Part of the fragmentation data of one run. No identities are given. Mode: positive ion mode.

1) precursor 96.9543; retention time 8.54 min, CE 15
57.929   1.00, 64.019   0.85

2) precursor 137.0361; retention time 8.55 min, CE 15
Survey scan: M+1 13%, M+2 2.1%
59.085   0.31, 68.017   0.30, 70.944   0.36, 88.889   0.26, 93.882   0.25, 94.960   0.26, 97.987   0.51, 98.868   1.00, 98.955   0.23, 102.871   0.31, 126.853   0.39, 130.168   0.26

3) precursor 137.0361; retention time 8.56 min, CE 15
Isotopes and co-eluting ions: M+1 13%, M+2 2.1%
98.955   1.00, 116.510   0.27, 126.089   0.82

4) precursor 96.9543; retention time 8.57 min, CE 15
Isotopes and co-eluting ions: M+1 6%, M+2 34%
56.994   1.00

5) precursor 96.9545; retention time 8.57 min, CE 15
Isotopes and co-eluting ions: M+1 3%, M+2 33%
62.940   0.23, 75.061   0.19, 76.023   0.72, 78.048   0.16, 93.048   1.00

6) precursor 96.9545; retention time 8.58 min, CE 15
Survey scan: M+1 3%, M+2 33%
72.586   1.00, 76.054   0.33, 85.470   0.19

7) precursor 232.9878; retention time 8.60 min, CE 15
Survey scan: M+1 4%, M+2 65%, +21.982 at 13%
90.985   0.21, 90.989   0.13, 108.998   1.00, 118.941   0.10, 126.844   0.21, 130.906   0.12, 156.012   0.18, 161.122   0.10, 185.981   0.20, 191.189   0.11, 201.960   0.22, 203.953   0.19, 214.105   0.17, 223.972   0.10

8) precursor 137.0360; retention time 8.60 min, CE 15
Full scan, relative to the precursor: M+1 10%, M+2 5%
107.613   0.85, 112.627   1.00

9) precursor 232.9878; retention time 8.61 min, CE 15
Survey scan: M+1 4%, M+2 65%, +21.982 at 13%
90.987   0.58, 108.998   1.00, 133.903   0.08, 147.085   0.19, 150.912   0.11, 170.989   0.12, 172.106   0.19, 173.090   0.07, 174.928   0.23, 205.159   0.14

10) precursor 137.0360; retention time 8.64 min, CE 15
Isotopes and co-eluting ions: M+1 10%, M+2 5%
91.050   1.00, 96.954   0.23, 97.982   0.24, 98.956   0.43

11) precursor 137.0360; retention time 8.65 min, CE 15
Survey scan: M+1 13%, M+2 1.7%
79.047   0.18, 82.924   0.26, 96.953   0.45, 96.957   0.28, 97.862   1.00, 98.957   0.26, 100.850   0.25, 104.024   0.25, 113.943   0.32, 121.100   0.56, 122.921   0.51, 124.921   0.31, 135.086   0.68

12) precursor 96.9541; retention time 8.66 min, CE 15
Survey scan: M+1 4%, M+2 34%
89.542   1.00

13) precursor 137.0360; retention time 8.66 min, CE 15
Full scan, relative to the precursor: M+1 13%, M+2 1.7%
113.955   0.78, 121.059   0.37, 124.012   1.00

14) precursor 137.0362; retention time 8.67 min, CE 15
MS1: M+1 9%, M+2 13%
76.999   0.10, 83.081   0.09, 86.949   1.00, 90.122   0.19, 98.954   0.10, 111.145   0.11, 112.123   0.19, 114.090   0.15, 115.045   0.09, 119.037   0.10, 121.154   0.16, 129.107   0.08, 135.147   0.20

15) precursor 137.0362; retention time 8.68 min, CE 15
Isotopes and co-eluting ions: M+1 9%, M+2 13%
52.405   1.00, 70.139   0.57, 98.954   0.91

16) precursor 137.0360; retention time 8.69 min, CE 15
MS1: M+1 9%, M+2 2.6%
56.050   0.43, 92.031   0.20, 96.955   0.33, 98.017   0.17, 98.958   0.36, 107.967   0.97, 108.843   0.64, 113.857   1.00, 121.058   0.21, 124.940   0.23, 127.847   0.33, 134.862   0.16

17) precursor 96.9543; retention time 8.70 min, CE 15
58.591   0.24, 78.636   0.46, 94.689   1.00

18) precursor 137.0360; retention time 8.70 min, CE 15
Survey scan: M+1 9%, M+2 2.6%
62.811   1.00, 67.124   0.87, 113.543   0.37, 130.334   0.87

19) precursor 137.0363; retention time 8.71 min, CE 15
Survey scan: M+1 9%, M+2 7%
81.928   0.08, 91.031   0.40, 96.955   0.10, 103.977   0.06, 109.899   1.00, 112.020   0.07, 121.986   0.06, 135.093   0.06, 137.032   0.06

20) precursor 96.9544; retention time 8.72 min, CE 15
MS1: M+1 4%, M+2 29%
52.637   0.60, 80.988   1.00

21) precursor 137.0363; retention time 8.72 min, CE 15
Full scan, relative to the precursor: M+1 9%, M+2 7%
94.014   0.76, 107.047   0.71, 121.022   1.00

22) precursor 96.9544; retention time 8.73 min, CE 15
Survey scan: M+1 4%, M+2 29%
76.948   1.00

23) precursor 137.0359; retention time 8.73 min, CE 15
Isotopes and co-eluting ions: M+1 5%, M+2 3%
62.932   0.43, 64.964   0.46, 66.068   0.40, 69.030   0.17, 76.998   0.20, 80.056   0.58, 86.105   0.19, 95.130   0.31, 103.079   0.25, 116.965   0.18, 119.026   0.29, 129.027   0.32, 129.991   0.25, 131.140   1.00

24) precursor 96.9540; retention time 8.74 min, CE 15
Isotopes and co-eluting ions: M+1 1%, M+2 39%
93.443   1.00

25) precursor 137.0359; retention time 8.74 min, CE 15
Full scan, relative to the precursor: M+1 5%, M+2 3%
96.951   0.26, 96.955   1.00, 98.954   0.50, 121.093   0.56

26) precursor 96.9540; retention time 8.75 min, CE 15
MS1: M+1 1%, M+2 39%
92.488   1.00

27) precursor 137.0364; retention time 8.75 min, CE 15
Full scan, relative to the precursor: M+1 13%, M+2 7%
65.085   0.22, 84.028   0.30, 88.879   0.23, 90.876   1.00, 91.045   0.29, 129.875   0.79

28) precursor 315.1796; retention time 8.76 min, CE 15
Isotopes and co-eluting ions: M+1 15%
157.983   0.04, 160.054   0.04, 171.820   0.04, 195.123   0.02, 199.896   0.02, 233.920   0.04, 234.947   0.04, 236.734   0.13, 241.752   0.07, 255.008   0.03, 280.854   0.03, 290.246   0.06, 294.904   0.04, 315.181   1.00

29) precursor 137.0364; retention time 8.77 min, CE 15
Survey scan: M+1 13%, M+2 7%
96.956   1.00, 127.263   0.59

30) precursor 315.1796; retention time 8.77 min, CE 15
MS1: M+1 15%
95.078   0.01, 116.974   0.01, 129.063   0.02, 166.945   0.02, 215.123   0.02, 221.129   0.08, 232.950   0.01, 238.875   0.01, 251.867   0.02, 255.161   0.03, 255.170   0.01, 315.182   1.00

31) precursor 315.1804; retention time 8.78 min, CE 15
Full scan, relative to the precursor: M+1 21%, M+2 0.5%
77.076   0.04, 95.006   0.10, 101.914   0.05, 128.139   0.03, 211.033   0.03, 238.246   0.04, 257.027   0.03, 260.313   0.06, 281.936   0.03, 283.888   0.03, 299.065   0.03, 301.799   0.03, 304.027   0.07, 315.180   1.00

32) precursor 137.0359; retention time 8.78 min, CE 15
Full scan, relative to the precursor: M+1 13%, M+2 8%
57.929   0.27, 91.388   0.60, 93.594   0.61, 96.955   1.00, 107.715   0.27, 119.026   0.27

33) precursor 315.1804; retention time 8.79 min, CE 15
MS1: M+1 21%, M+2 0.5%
95.041   0.02, 168.910   0.03, 188.020   0.01, 196.823   0.03, 200.138   0.01, 201.863   0.02, 210.871   0.03, 222.986   0.02, 225.190   0.04, 229.838   0.03, 232.867   0.02, 266.700   0.05, 305.913   0.02, 315.180   1.00

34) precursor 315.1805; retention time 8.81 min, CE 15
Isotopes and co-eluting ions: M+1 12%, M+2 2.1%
91.895   0.05, 110.071   0.15, 117.989   0.07, 127.892   0.04, 132.840   0.05, 153.087   0.05, 177.928   0.04, 210.887   0.03, 222.823   0.03, 222.849   0.05, 264.106   0.05, 295.177   0.03, 305.985   0.04, 315.180   1.00

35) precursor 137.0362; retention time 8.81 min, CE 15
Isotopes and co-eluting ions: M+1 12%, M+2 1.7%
79.991   0.41, 103.013   1.00, 134.992   0.36, 137.038   0.43

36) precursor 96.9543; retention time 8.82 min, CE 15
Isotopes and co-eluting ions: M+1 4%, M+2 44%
67.591   1.00

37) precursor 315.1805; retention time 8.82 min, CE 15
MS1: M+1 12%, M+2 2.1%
97.984   0.02, 128.963   0.04, 156.887   0.01, 179.072   0.02, 189.992   0.02, 193.058   0.01, 214.861   0.01, 255.162   0.01, 271.085   0.01, 287.031   0.02, 313.367   0.01, 315.181   1.00

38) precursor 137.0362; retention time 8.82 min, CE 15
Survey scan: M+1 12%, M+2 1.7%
96.954   0.08, 98.956   0.09, 135.262   1.00, 137.038   0.22

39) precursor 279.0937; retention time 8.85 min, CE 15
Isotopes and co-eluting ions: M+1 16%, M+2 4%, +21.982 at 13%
94.999   0.04, 149.970   0.02, 155.077   0.06, 157.015   0.04, 158.002   0.03, 171.031   0.04, 173.049   0.05, 173.058   0.05, 181.096   0.03, 183.029   0.06, 201.043   1.00, 202.048   0.13, 235.043   0.03, 279.096   0.65

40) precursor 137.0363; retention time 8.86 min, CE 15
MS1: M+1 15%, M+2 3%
51.971   0.11, 64.045   0.08, 67.951   0.08, 73.958   0.13, 77.032   0.10, 81.112   0.16, 93.046   0.08, 93.871   0.10, 98.957   0.07, 103.958   0.12, 111.076   1.00, 111.925   0.07, 122.902   0.07, 127.875   0.11

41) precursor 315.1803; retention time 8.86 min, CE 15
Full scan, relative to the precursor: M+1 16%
95.965   0.03, 102.919   0.08, 128.870   0.06, 165.063   0.04, 175.901   0.05, 214.094   0.06, 214.944   0.05, 216.858   0.06, 221.772   0.03, 252.967   0.06, 255.160   0.03, 273.078   0.05, 300.950   0.26, 315.183   1.00

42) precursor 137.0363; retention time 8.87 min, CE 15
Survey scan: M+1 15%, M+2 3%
95.046   0.25, 96.952   1.00, 131.145   0.33

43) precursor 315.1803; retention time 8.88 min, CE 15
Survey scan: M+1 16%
150.998   0.04, 173.044   0.05, 176.968   0.05, 188.893   0.04, 194.095   0.12, 235.043   0.09, 264.098   0.06, 275.160   0.05, 310.137   0.08, 315.182   1.00

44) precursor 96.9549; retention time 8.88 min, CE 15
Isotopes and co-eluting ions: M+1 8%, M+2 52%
55.588   0.43, 79.825   1.00

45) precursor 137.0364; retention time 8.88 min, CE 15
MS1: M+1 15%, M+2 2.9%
64.987   1.00, 65.098   0.33, 70.945   0.71, 75.983   0.31, 86.888   0.26, 88.995   0.43, 91.999   0.31, 94.058   0.22, 98.954   0.26, 109.052   0.18, 120.909   0.20, 124.070   0.45, 128.053   0.29, 129.906   0.23

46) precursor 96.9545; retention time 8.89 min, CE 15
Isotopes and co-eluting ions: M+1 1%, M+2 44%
73.476   1.00

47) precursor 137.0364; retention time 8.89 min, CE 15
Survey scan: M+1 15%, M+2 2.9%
77.164   1.00

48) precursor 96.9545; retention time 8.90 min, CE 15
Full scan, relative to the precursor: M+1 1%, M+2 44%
87.830   1.00

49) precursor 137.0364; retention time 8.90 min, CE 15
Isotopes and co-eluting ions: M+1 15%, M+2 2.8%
58.990   0.09, 61.032   0.11, 66.032   0.51, 82.088   1.00, 85.917   0.12, 89.940   0.09, 91.023   0.16, 94.971   0.10, 96.081   0.09, 106.011   0.14, 124.989   0.18, 126.087   0.27, 129.919   0.16, 135.089   0.88

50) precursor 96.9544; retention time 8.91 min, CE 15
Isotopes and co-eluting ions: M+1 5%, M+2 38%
50.384   0.45, 68.243   0.57, 73.674   1.00, 75.242   0.38, 92.188   0.50

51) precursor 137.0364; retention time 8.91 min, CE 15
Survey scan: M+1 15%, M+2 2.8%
80.245   1.00

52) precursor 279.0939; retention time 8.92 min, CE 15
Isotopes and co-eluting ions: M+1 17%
128.054   0.05, 160.912   0.04, 171.031   0.12, 172.032   0.06, 172.855   0.04, 176.072   0.04, 179.043   0.05, 182.019   0.04, 201.043   1.00, 202.048   0.18, 226.803   0.06, 235.202   0.11, 268.134   0.04, 279.096   0.82

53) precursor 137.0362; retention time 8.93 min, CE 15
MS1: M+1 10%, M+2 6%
53.924   0.38, 66.897   0.20, 74.990   0.20, 76.063   0.83, 93.061   0.31, 98.956   0.57, 116.051   0.21, 121.834   0.36, 122.978   0.75, 124.141   1.00, 124.943   0.36, 126.841   0.79, 127.077   0.23, 134.171   0.52

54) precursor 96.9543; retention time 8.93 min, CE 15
58.607   1.00

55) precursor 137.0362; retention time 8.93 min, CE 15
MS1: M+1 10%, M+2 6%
91.551   1.00

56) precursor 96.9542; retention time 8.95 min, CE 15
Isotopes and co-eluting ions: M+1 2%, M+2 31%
52.537   0.09, 57.158   0.13, 64.734   0.18, 84.631   0.34, 88.180   1.00, 89.134   0.13, 93.895   0.13

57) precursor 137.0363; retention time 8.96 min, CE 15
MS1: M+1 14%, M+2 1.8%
96.953   0.82, 119.724   0.58, 122.068   1.00

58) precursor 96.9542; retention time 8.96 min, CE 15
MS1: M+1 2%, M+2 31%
65.631   1.00

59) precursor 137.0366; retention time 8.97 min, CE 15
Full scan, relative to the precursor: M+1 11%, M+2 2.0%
60.928   0.24, 62.908   0.64, 73.040   0.19, 98.954   0.38, 105.105   1.00, 113.144   0.21, 115.959   0.46

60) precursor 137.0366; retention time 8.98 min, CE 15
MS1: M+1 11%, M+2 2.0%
53.262   0.52, 96.953   0.58, 98.956   1.00, 112.253   0.52, 114.757   0.78, 114.965   0.74

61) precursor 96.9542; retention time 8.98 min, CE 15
52.684   1.00, 91.377   0.50

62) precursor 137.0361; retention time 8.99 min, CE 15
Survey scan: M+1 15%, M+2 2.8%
51.933   0.79, 58.050   0.39, 78.896   0.55, 92.119   0.39, 94.034   0.47, 106.906   1.00, 112.085   0.58, 113.956   0.37, 119.916   0.74, 122.844   0.76, 126.910   0.74, 131.131   0.55, 134.884   0.61, 135.004   0.87

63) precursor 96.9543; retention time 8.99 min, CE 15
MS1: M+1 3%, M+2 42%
91.815   1.00

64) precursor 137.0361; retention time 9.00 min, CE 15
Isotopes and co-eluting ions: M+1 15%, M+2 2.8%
96.957   0.61, 98.955   1.00, 106.002   0.56, 109.280   0.71

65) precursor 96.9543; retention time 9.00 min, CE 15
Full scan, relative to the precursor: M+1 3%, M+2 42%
73.260   1.00

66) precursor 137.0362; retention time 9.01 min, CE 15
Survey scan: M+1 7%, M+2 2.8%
50.969   0.06, 59.091   0.31, 62.907   0.06, 63.019   0.11, 84.012   0.08, 93.940   0.13, 97.853   0.09, 113.148   0.08, 114.075   0.10, 118.967   0.67, 121.987   0.09, 123.931   0.18, 124.024   0.09, 132.075   1.00

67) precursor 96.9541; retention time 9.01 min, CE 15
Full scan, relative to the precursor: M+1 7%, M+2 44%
71.769   1.00, 71.792   0.01, 71.803   0.05, 71.815   0.01, 71.826   0.01, 71.885   0.02, 80.445   0.02, 91.868   0.02

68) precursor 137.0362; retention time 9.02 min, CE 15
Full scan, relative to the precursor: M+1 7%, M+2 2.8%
59.893   1.00, 98.954   0.95

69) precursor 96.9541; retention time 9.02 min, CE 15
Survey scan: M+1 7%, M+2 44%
71.734   0.51, 86.334   1.00, 87.773   0.81

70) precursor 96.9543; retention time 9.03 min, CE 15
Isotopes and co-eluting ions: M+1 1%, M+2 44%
61.984   0.27, 64.083   0.47, 74.076   0.29, 77.986   1.00, 81.058   0.27, 85.046   0.29

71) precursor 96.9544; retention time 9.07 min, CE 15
58.984   0.31, 71.065   0.27, 95.050   1.00

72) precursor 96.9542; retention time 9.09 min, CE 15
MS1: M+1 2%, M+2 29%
61.219   0.37, 62.270   0.42, 67.463   1.00, 70.351   0.53

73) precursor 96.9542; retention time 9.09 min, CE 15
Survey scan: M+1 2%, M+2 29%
58.778   0.63, 61.060   1.00, 84.651   0.66

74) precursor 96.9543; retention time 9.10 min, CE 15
56.581   0.44, 59.261   1.00, 84.747   0.44

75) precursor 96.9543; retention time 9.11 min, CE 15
74.093   1.00

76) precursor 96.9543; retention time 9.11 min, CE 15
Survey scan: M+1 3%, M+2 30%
55.017   0.15, 73.990   0.07, 81.937   1.00, 83.118   0.13, 87.992   0.06, 91.914   0.28, 94.989   0.11

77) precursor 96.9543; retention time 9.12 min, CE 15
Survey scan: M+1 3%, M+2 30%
52.448   0.63, 76.375   1.00

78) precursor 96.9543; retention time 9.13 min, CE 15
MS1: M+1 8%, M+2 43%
59.179   1.00, 81.843   0.95

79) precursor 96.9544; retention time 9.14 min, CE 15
55.073   0.37, 62.076   1.00, 66.079   0.56, 92.020   0.37

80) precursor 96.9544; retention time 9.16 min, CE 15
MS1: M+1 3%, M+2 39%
58.031   1.00, 65.052   0.44, 83.954   0.44

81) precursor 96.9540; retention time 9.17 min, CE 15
69.949   0.77, 76.469   1.00

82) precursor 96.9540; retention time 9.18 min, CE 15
82.931   1.00

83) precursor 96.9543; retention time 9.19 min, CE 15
78.414   1.00

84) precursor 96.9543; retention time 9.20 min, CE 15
65.851   1.00

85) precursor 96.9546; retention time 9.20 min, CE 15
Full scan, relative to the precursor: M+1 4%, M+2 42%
50.076   0.06, 61.974   1.00, 87.980   0.12, 92.990   0.18, 94.856   0.08, 95.124   0.08

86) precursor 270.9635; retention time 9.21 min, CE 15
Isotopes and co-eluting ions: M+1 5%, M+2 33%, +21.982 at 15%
63.996   0.12, 90.988   0.70, 108.999   0.30, 114.921   0.16, 126.966   0.18, 144.976   0.12, 146.973   1.00, 155.855   0.34, 161.019   0.15, 170.995   0.44, 191.912   0.15, 208.971   0.22, 209.971   0.12, 233.835   0.12

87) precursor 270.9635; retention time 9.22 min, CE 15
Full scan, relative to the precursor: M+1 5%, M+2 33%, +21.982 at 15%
62.995   0.27, 90.988   0.36, 109.000   0.32, 123.045   0.41, 142.961   0.68, 144.974   0.47, 144.978   0.59, 145.977   0.43, 146.971   1.00, 154.073   0.35, 182.062   0.33, 191.934   0.44, 197.128   0.25, 215.106   0.27

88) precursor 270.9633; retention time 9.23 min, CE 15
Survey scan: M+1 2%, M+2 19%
109.000   0.41, 142.961   0.18, 144.978   0.17, 145.060   0.14, 146.976   0.54, 148.836   0.11, 154.142   0.20, 175.006   0.11, 192.021   0.12, 212.965   0.13, 215.213   0.58, 229.016   0.12, 247.157   0.22, 256.236   1.00

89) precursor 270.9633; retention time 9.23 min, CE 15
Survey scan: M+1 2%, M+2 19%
58.008   1.00, 74.017   0.59, 90.986   0.50, 108.996   0.45, 116.974   0.20, 126.964   0.37, 137.870   0.21, 142.960   0.42, 144.979   0.51, 145.978   0.21, 146.916   0.42, 146.976   0.30, 186.089   0.40, 187.050   0.60

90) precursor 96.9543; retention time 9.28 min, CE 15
97.384   1.00

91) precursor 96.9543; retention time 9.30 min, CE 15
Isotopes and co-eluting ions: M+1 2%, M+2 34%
56.922   0.22, 68.976   0.33, 83.000   1.00, 84.002   0.57, 92.971   0.49

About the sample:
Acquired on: Waters SYNAPT G2-S
